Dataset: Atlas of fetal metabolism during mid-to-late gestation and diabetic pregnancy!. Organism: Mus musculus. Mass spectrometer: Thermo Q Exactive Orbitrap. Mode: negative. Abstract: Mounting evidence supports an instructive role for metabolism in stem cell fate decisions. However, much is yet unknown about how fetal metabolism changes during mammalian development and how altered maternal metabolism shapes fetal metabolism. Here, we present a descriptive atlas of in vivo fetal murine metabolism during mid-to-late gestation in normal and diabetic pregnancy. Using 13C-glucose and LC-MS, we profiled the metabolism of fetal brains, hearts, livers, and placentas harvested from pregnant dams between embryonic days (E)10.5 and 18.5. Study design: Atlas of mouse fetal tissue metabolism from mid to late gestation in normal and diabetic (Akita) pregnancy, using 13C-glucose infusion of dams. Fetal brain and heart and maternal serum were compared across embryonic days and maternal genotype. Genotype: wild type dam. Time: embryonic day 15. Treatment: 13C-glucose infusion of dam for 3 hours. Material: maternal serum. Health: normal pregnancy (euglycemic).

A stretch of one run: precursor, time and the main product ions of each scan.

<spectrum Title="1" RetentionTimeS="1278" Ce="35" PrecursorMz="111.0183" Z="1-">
<masses>67.362 79.855 80.379 111.019</masses>
<heights>43 39 46 100</heights>
</spectrum>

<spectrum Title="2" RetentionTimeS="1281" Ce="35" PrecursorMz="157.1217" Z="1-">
<masses>51.984 55.033 78.957 113.059 157.122</masses>
<heights>3 3 7 7 100</heights>
</spectrum>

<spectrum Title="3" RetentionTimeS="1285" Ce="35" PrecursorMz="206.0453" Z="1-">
<masses>56.994 79.956 166.053 188.938</masses>
<heights>6 7 100 10</heights>
</spectrum>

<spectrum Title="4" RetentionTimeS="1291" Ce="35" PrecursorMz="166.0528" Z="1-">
<masses>60.992 68.994 79.956 80.964 122.966 140.976 166.053</masses>
<heights>2 9 36 4 8 4 100</heights>
</spectrum>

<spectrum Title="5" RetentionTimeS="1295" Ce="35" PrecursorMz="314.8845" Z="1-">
<masses>274.892 278.872 296.874 314.884</masses>
<heights>9 5 100 68</heights>
</spectrum>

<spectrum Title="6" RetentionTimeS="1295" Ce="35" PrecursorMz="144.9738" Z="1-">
<masses>56.994 60.992 83.049 100.984 101.060</masses>
<heights>100 10 9 17 12</heights>
</spectrum>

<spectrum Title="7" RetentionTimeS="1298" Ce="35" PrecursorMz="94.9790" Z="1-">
<masses>76.968 94.979</masses>
<heights>100 64</heights>
</spectrum>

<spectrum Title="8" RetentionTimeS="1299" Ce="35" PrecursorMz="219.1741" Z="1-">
<masses>219.090 219.174 219.212 219.218 219.247 219.271</masses>
<heights>1 100 1 1 1 1</heights>
</spectrum>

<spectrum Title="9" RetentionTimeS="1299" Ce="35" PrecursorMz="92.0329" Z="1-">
<masses>71.785 73.010 92.033</masses>
<heights>6 9 100</heights>
</spectrum>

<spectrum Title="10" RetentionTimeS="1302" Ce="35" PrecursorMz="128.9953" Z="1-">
<masses>58.992 68.994 85.028 128.995</masses>
<heights>80 71 7 100</heights>
</spectrum>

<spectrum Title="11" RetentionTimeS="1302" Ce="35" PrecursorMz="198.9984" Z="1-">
<masses>58.992 68.994 78.957 128.995 146.986 154.958 180.955</masses>
<heights>26 26 11 100 17 23 4</heights>
</spectrum>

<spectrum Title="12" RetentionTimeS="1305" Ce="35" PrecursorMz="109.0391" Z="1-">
<masses>53.052 54.133 74.665 90.217 91.242 97.618</masses>
<heights>68 83 72 92 100 80</heights>
</spectrum>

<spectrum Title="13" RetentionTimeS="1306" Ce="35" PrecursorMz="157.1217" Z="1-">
<masses>61.048 78.957 113.059 134.971 157.122</masses>
<heights>3 5 6 5 100</heights>
</spectrum>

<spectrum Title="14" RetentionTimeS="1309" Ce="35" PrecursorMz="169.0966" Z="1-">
<masses>74.049 125.095 142.123 169.097</masses>
<heights>7 13 17 100</heights>
</spectrum>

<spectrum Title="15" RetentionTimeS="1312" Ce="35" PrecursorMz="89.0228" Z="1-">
<masses>59.012 63.048 71.012 73.010 89.023</masses>
<heights>2 1 4 3 100</heights>
</spectrum>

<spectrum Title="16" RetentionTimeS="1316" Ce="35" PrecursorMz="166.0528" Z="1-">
<masses>60.992 68.994 79.956 80.963 122.966 140.976 166.053</masses>
<heights>3 10 35 3 7 4 100</heights>
</spectrum>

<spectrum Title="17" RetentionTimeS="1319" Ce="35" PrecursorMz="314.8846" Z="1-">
<masses>274.892 296.874 296.908 314.884</masses>
<heights>11 100 5 69</heights>
</spectrum>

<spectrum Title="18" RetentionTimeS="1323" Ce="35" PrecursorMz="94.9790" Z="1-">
<masses>76.968 94.979</masses>
<heights>100 65</heights>
</spectrum>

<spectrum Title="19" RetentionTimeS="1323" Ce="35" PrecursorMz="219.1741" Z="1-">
<masses>219.096 219.129 219.174 219.264</masses>
<heights>1 1 100 1</heights>
</spectrum>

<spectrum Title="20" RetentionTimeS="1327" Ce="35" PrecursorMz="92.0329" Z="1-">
<masses>64.079 64.924 73.010 75.989 89.959 92.033</masses>
<heights>6 7 12 11 6 100</heights>
</spectrum>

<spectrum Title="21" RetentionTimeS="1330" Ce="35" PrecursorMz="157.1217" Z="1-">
<masses>71.951 78.958 113.060 134.972 157.122</masses>
<heights>3 10 8 6 100</heights>
</spectrum>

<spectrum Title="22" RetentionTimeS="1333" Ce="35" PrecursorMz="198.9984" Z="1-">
<masses>58.992 68.994 78.958 128.995 146.986 154.958 180.955</masses>
<heights>20 28 11 100 15 21 4</heights>
</spectrum>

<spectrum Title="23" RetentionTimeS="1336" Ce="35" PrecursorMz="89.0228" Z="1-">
<masses>59.012 71.012 73.010 74.945 89.023</masses>
<heights>2 3 3 2 100</heights>
</spectrum>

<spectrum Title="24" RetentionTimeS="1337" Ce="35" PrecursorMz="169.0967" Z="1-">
<masses>71.012 125.095 142.122 169.097</masses>
<heights>8 15 10 100</heights>
</spectrum>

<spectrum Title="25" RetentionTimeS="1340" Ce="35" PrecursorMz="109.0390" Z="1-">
<masses>50.943 84.677</masses>
<heights>95 100</heights>
</spectrum>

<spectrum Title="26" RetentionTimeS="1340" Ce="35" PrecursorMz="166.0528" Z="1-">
<masses>60.992 68.994 79.956 80.964 122.966 140.976 166.053</masses>
<heights>3 10 37 3 8 5 100</heights>
</spectrum>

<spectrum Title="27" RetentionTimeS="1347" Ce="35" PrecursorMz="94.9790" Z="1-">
<masses>76.968 94.979</masses>
<heights>100 67</heights>
</spectrum>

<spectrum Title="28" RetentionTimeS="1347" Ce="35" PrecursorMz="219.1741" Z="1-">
<masses>219.091 219.174 219.219 219.248 219.271</masses>
<heights>2 100 1 1 1</heights>
</spectrum>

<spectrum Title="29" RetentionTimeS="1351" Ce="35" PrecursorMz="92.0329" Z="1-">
<masses>65.013 73.010 75.989 88.036 92.033</masses>
<heights>6 6 6 6 100</heights>
</spectrum>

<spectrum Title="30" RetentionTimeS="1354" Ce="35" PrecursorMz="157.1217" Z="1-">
<masses>78.957 113.059 121.037 134.971 157.122</masses>
<heights>6 5 2 6 100</heights>
</spectrum>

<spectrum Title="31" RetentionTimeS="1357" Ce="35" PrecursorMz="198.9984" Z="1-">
<masses>58.992 68.994 78.957 128.995 146.986 154.958</masses>
<heights>26 29 9 100 20 19</heights>
</spectrum>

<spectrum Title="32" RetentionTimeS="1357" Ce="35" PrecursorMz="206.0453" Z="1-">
<masses>56.994 79.956 166.053 188.937</masses>
<heights>6 7 100 10</heights>
</spectrum>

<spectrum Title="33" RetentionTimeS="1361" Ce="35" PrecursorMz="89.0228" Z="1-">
<masses>59.012 71.012 73.010 89.023</masses>
<heights>4 4 2 100</heights>
</spectrum>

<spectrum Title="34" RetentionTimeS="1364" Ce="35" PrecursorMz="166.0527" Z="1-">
<masses>60.992 68.994 79.956 80.964 122.966 140.976 166.053</masses>
<heights>2 9 37 3 8 5 100</heights>
</spectrum>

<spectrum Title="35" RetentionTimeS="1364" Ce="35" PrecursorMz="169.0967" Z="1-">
<masses>71.012 125.096 142.123 169.097</masses>
<heights>8 16 14 100</heights>
</spectrum>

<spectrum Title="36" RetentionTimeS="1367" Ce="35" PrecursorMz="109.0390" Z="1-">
<masses>56.501 60.228 69.296 70.092 91.243 98.551 99.395 101.682</masses>
<heights>51 53 56 58 100 54 52 62</heights>
</spectrum>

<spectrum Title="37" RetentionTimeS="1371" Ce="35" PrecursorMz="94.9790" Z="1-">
<masses>76.968 94.979</masses>
<heights>100 58</heights>
</spectrum>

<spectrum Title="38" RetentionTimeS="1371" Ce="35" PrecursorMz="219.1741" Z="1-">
<masses>219.076 219.174 219.259</masses>
<heights>1 100 1</heights>
</spectrum>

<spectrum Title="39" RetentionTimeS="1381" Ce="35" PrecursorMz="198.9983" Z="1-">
<masses>58.992 68.994 128.995 146.986 154.958</masses>
<heights>22 30 100 12 5</heights>
</spectrum>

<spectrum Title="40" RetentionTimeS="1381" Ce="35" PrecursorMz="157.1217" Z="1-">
<masses>75.885 96.111 113.059 134.971 157.122</masses>
<heights>3 3 8 8 100</heights>
</spectrum>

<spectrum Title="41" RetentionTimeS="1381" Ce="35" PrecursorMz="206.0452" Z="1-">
<masses>56.994 79.956 166.053</masses>
<heights>4 7 100</heights>
</spectrum>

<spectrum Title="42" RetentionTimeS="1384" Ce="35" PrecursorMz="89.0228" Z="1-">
<masses>59.012 71.012 73.010 89.023</masses>
<heights>3 3 4 100</heights>
</spectrum>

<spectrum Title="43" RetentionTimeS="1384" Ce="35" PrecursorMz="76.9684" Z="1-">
<masses>58.970 59.984 76.968</masses>
<heights>1 2 100</heights>
</spectrum>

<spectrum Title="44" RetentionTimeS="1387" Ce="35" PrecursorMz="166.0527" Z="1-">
<masses>68.994 79.956 80.964 122.966 166.053</masses>
<heights>8 36 3 3 100</heights>
</spectrum>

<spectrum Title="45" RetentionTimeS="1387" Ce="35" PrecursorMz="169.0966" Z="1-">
<masses>125.096 142.122 169.097</masses>
<heights>12 6 100</heights>
</spectrum>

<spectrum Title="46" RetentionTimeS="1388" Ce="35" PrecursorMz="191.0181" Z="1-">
<masses>57.033 85.028 87.007 88.010 111.007 112.011 129.018 191.018</masses>
<heights>5 31 48 4 100 10 7 7</heights>
</spectrum>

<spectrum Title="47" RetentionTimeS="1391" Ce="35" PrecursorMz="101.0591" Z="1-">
<masses>56.994 60.992 61.987 101.059</masses>
<heights>100 55 4 81</heights>
</spectrum>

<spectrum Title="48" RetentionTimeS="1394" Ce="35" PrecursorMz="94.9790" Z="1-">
<masses>76.968 94.979</masses>
<heights>100 47</heights>
</spectrum>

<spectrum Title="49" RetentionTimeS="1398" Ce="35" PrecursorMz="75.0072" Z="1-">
<masses>52.397 60.798 61.619 64.418 72.992 73.028 75.007</masses>
<heights>2 3 2 2 5 3 100</heights>
</spectrum>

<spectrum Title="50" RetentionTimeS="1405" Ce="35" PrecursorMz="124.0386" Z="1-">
<masses>60.499 60.700 73.295 77.808 79.600 82.362 84.150 97.413 115.714 121.390 121.923</masses>
<heights>81 72 100 85 77 77 76 83 94 85 84</heights>
</spectrum>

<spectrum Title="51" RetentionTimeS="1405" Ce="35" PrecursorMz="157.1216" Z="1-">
<masses>62.963 80.115 81.019 84.916 113.059 134.971 157.122</masses>
<heights>2 2 2 2 9 6 100</heights>
</spectrum>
